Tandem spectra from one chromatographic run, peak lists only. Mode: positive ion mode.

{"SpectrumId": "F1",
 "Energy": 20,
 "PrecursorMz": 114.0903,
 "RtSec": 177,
 "ions": [[69.0701,17],[114.0917,100]]}

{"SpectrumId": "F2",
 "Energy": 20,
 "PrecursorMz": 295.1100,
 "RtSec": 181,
 "ions": [[295.1109,100]]}

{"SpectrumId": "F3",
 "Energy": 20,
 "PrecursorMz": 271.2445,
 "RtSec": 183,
 "ions": [[95.0858,100],[123.0811,75]]}

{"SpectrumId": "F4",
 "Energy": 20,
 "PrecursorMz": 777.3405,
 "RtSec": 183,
 "ions": [[87.0808,17],[89.0601,100],[101.0604,19],[101.0969,17],[103.0755,47],[117.0924,20],[133.0855,66],[147.1010,43],[161.1163,15],[177.1128,18],[191.1285,25]]}

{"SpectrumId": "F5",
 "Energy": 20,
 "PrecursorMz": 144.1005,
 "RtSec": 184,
 "ions": [[126.0911,100]]}

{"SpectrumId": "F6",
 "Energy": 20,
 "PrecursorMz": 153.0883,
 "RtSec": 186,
 "ions": [[109.0761,100],[128.0701,81]]}

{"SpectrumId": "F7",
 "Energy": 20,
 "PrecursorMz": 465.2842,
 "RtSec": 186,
 "ions": [[271.2415,99],[427.2710,45],[428.2738,100]]}

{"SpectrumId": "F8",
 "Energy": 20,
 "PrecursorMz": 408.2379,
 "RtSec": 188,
 "ions": [[257.1743,77],[291.1497,59],[357.2792,100]]}

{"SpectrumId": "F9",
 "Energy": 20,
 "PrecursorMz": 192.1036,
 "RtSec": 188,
 "ions": [[89.0606,87],[128.1079,100]]}

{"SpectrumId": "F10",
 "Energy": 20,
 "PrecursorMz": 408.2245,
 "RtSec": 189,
 "ions": [[257.1748,50],[258.1776,19],[291.1488,47],[357.2787,100],[358.2818,22],[408.2285,21]]}

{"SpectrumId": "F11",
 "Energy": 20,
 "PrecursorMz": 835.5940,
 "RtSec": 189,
 "ions": [[87.0798,33],[89.0606,100],[103.0761,48],[133.0869,77],[147.1013,47],[436.2370,46],[575.5061,47],[577.5232,50],[835.5858,27]]}

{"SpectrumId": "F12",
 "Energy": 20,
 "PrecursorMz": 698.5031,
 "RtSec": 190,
 "ions": [[85.0646,20],[87.0807,14],[89.0601,100],[101.0601,24],[103.0758,55],[117.0913,14],[133.0861,70],[147.1029,41],[161.1175,18],[177.1127,21],[191.1281,38],[205.1414,16]]}

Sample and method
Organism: Homo sapiens
MS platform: Bruker Impact II QqTOF
Material: serum
Clinical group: compensated NAFLD-related cirrhosis
Method: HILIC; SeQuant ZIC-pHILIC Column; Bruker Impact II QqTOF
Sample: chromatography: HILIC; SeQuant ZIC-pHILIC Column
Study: Cirrhosis-related metabolomics study
